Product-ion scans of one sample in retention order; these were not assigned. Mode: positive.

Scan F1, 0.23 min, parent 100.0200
mz = [56.9652,58.9538,58.9982,59.9990,77.0085,78.0093,82.0138,83.0143,95.0189];
height = [389,439,7390,434,5559,299,10000,432,1097];

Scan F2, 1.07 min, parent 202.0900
mz = [70.0655,72.0810,73.9646,84.0810,86.0963,113.9641,174.0551,179.0007,200.0703,202.0862];
height = [1131,895,669,884,889,980,834,891,869,10000];

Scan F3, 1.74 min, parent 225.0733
mz = [84.0810,127.0392,156.1517,179.1185,207.0765,225.0730];
height = [773,521,450,883,500,10000];

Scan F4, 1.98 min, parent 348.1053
mz = [70.0656,84.0447,84.0810,85.9878,86.0967,138.0552,179.8317,198.9886,348.1048];
height = [738,587,1022,467,817,1125,495,532,10000];

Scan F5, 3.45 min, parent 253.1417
mz = [67.0545,69.0701,81.0701,84.0808,95.0856,110.0712,119.0852,123.0799,157.1011,253.1407];
height = [1318,1102,1379,1090,1305,1487,1080,1066,1060,10000];

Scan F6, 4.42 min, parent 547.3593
mz = [70.0653,81.0701,84.0809,107.0491,119.0848,130.0496,145.1000,147.0439,334.3083,547.3670];
height = [607,739,986,651,657,759,670,1194,651,10000];

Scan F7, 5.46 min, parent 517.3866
mz = [67.0548,71.9104,93.0699,109.1017,137.8422,180.9597,228.0481,287.2000,499.3408,517.3824];
height = [897,667,696,782,696,820,1311,609,1342,10000];

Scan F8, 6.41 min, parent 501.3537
mz = [95.0855,103.8982,161.1890,213.8736,280.2212,314.1869,347.1462,412.8758,488.4726,501.3576];
height = [311,290,333,287,285,331,311,321,287,10000];

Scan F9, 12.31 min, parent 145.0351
mz = [62.9294,78.9972,84.9598,97.0077,102.9702,103.9555,104.0085,121.9661,122.0192];
height = [615,205,2301,892,435,276,251,3447,10000];

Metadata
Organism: Mus musculus
Instrument: Q Exactive
Method: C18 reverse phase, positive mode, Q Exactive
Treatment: BBS (control)
Sleep: ad libitum
Material: stool
Strain: C57BL/6N
Time: necropsy
Extract: methanol-water (1:1)
Latitude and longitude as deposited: 42.06 N, 87.67 W
Project: ONR Primary - Stool
MassIVE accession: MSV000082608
